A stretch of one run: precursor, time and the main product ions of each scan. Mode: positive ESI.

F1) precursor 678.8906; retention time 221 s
pic 111.070 / 0.023;
pic 133.085 / 0.036;
pic 155.097 / 0.020;
pic 177.109 / 0.031;
pic 221.134 / 0.022;
pic 232.130 / 0.026;
pic 333.127 / 0.143;
pic 334.132 / 0.031;
pic 337.102 / 0.403;
pic 338.104 / 0.073;
pic 365.134 / 1.000;
pic 365.184 / 0.038;
pic 366.137 / 0.227;
pic 367.139 / 0.044;
pic 634.900 / 0.024;
pic 675.386 / 0.032;
pic 677.362 / 0.025

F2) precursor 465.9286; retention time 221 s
pic 111.071 / 0.167;
pic 133.084 / 0.786;
pic 134.088 / 0.170;
pic 155.096 / 0.261;
pic 177.110 / 0.757;
pic 190.114 / 0.163;
pic 199.124 / 0.656;
pic 221.135 / 1.000;
pic 232.126 / 0.156;
pic 243.150 / 0.500;
pic 254.139 / 0.232;
pic 265.163 / 0.293;
pic 287.178 / 0.163;
pic 300.187 / 0.232;
pic 309.186 / 0.203;
pic 327.204 / 0.181;
pic 331.188 / 0.192;
pic 397.242 / 0.246;
pic 458.956 / 0.243;
pic 460.275 / 0.413;
pic 461.924 / 0.221;
pic 462.261 / 0.297

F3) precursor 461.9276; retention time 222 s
pic 102.065 / 0.185;
pic 117.089 / 0.072;
pic 124.079 / 0.115;
pic 133.084 / 0.740;
pic 146.092 / 0.154;
pic 155.096 / 0.382;
pic 168.105 / 0.091;
pic 177.111 / 1.000;
pic 190.119 / 0.145;
pic 199.122 / 0.637;
pic 221.136 / 0.499;
pic 222.137 / 0.122;
pic 230.142 / 0.075;
pic 239.147 / 0.078;
pic 243.149 / 0.599;
pic 261.104 / 0.131;
pic 265.162 / 0.380;
pic 266.166 / 0.065;
pic 287.175 / 0.178;
pic 397.238 / 0.120;
pic 441.265 / 0.077;
pic 459.282 / 0.118

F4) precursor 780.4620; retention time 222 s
pic 105.074 / 0.157;
pic 117.088 / 0.152;
pic 129.089 / 0.601;
pic 133.084 / 0.326;
pic 145.017 / 0.152;
pic 173.114 / 0.174;
pic 183.107 / 0.202;
pic 221.138 / 0.225;
pic 239.073 / 0.157;
pic 258.151 / 0.185;
pic 345.142 / 0.157;
pic 365.135 / 0.399;
pic 366.143 / 0.152;
pic 378.190 / 0.180;
pic 414.233 / 0.163;
pic 523.792 / 0.157;
pic 618.374 / 0.169;
pic 684.205 / 0.152;
pic 714.413 / 0.157;
pic 763.462 / 1.000;
pic 764.473 / 0.326;
pic 765.475 / 0.174

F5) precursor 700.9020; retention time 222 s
pic 124.084 / 0.319;
pic 133.083 / 1.000;
pic 163.075 / 0.375;
pic 168.106 / 0.319;
pic 177.108 / 0.506;
pic 221.136 / 0.281;
pic 265.160 / 0.275;
pic 281.174 / 0.187;
pic 283.147 / 0.300;
pic 286.110 / 0.212;
pic 309.190 / 0.212;
pic 337.102 / 0.394;
pic 343.155 / 0.237;
pic 353.214 / 0.175;
pic 365.132 / 0.300;
pic 385.120 / 0.350;
pic 397.254 / 0.200;
pic 656.908 / 0.206;
pic 670.869 / 0.187;
pic 697.405 / 0.237;
pic 698.398 / 0.256;
pic 699.378 / 0.512

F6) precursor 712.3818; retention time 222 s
pic 131.068 / 0.040;
pic 133.084 / 0.172;
pic 145.064 / 0.062;
pic 147.046 / 0.056;
pic 159.105 / 0.047;
pic 166.087 / 0.063;
pic 177.038 / 0.050;
pic 177.108 / 0.169;
pic 195.045 / 0.041;
pic 210.117 / 0.037;
pic 221.139 / 0.066;
pic 287.202 / 0.039;
pic 309.188 / 0.039;
pic 365.135 / 0.156;
pic 366.134 / 0.162;
pic 367.142 / 0.078;
pic 369.154 / 0.052;
pic 527.475 / 0.040;
pic 700.927 / 0.050;
pic 709.442 / 0.839;
pic 709.943 / 1.000;
pic 710.453 / 0.365

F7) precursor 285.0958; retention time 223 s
pic 103.075 / 0.550;
pic 105.036 / 0.500;
pic 107.047 / 0.525;
pic 109.096 / 0.600;
pic 115.054 / 0.600;
pic 154.030 / 0.575;
pic 167.109 / 0.550;
pic 173.144 / 0.650;
pic 178.084 / 0.750;
pic 183.100 / 0.975;
pic 198.085 / 0.550;
pic 199.129 / 0.900;
pic 236.049 / 0.575;
pic 245.086 / 0.525;
pic 248.121 / 0.550;
pic 251.159 / 0.525;
pic 265.071 / 0.575;
pic 267.099 / 0.675;
pic 267.189 / 0.525;
pic 272.099 / 0.650;
pic 283.146 / 0.550;
pic 283.208 / 1.000

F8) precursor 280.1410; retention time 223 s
pic 100.992 / 0.076;
pic 107.052 / 0.073;
pic 127.053 / 0.079;
pic 128.061 / 0.412;
pic 133.066 / 0.082;
pic 135.078 / 0.076;
pic 143.084 / 1.000;
pic 144.086 / 0.235;
pic 145.093 / 0.094;
pic 189.090 / 0.866;
pic 190.092 / 0.216;
pic 192.062 / 0.076;
pic 192.087 / 0.091;
pic 211.166 / 0.082;
pic 217.119 / 0.223;
pic 225.115 / 0.085;
pic 227.108 / 0.332;
pic 244.104 / 0.088;
pic 245.116 / 0.271;
pic 245.189 / 0.076;
pic 261.145 / 0.079;
pic 263.127 / 0.229

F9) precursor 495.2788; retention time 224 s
pic 131.069 / 0.185;
pic 133.085 / 1.000;
pic 147.046 / 0.262;
pic 155.096 / 0.247;
pic 177.109 / 0.729;
pic 188.103 / 0.185;
pic 199.125 / 0.475;
pic 221.136 / 0.448;
pic 243.149 / 0.182;
pic 265.162 / 0.344;
pic 266.168 / 0.185;
pic 300.187 / 0.270;
pic 337.095 / 0.282;
pic 482.297 / 0.421;
pic 483.952 / 0.259;
pic 487.973 / 0.567;
pic 488.302 / 0.301;
pic 489.271 / 0.282;
pic 489.959 / 0.792;
pic 490.288 / 0.278;
pic 491.279 / 0.266;
pic 493.312 / 0.212

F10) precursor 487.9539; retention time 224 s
pic 111.071 / 0.149;
pic 117.089 / 0.117;
pic 124.078 / 0.117;
pic 133.085 / 0.371;
pic 147.045 / 0.102;
pic 155.098 / 0.290;
pic 177.110 / 0.842;
pic 199.123 / 0.763;
pic 212.135 / 0.143;
pic 221.137 / 1.000;
pic 243.149 / 0.351;
pic 254.139 / 0.114;
pic 257.132 / 0.132;
pic 265.160 / 0.322;
pic 309.187 / 0.152;
pic 353.215 / 0.143;
pic 415.249 / 0.108;
pic 459.290 / 0.105;
pic 479.949 / 0.132;
pic 482.295 / 0.284;
pic 484.281 / 0.120;
pic 485.284 / 0.140

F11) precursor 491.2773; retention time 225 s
pic 102.066 / 0.133;
pic 124.079 / 0.187;
pic 133.084 / 0.740;
pic 146.091 / 0.067;
pic 155.097 / 0.382;
pic 161.118 / 0.063;
pic 168.107 / 0.116;
pic 177.111 / 1.000;
pic 178.116 / 0.071;
pic 190.115 / 0.076;
pic 199.123 / 0.808;
pic 208.128 / 0.067;
pic 221.136 / 0.958;
pic 222.139 / 0.079;
pic 243.149 / 0.471;
pic 265.163 / 0.413;
pic 279.834 / 0.097;
pic 287.174 / 0.240;
pic 309.186 / 0.183;
pic 315.191 / 0.071;
pic 353.214 / 0.059;
pic 397.241 / 0.104

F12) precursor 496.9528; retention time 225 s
pic 102.066 / 0.164;
pic 124.080 / 0.183;
pic 133.084 / 1.000;
pic 135.099 / 0.129;
pic 146.093 / 0.174;
pic 177.109 / 0.615;
pic 188.102 / 0.174;
pic 199.125 / 0.594;
pic 221.136 / 0.458;
pic 232.126 / 0.268;
pic 243.149 / 0.690;
pic 244.157 / 0.122;
pic 265.161 / 0.354;
pic 276.149 / 0.143;
pic 287.174 / 0.174;
pic 295.686 / 0.209;
pic 309.188 / 0.178;
pic 331.206 / 0.134;
pic 337.102 / 0.375;
pic 353.211 / 0.174;
pic 481.267 / 0.122;
pic 491.294 / 0.181

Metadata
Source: Homo sapiens
Mass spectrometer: maXis
Preparation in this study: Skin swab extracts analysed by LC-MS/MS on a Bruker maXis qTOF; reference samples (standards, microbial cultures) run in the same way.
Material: skin swab
Data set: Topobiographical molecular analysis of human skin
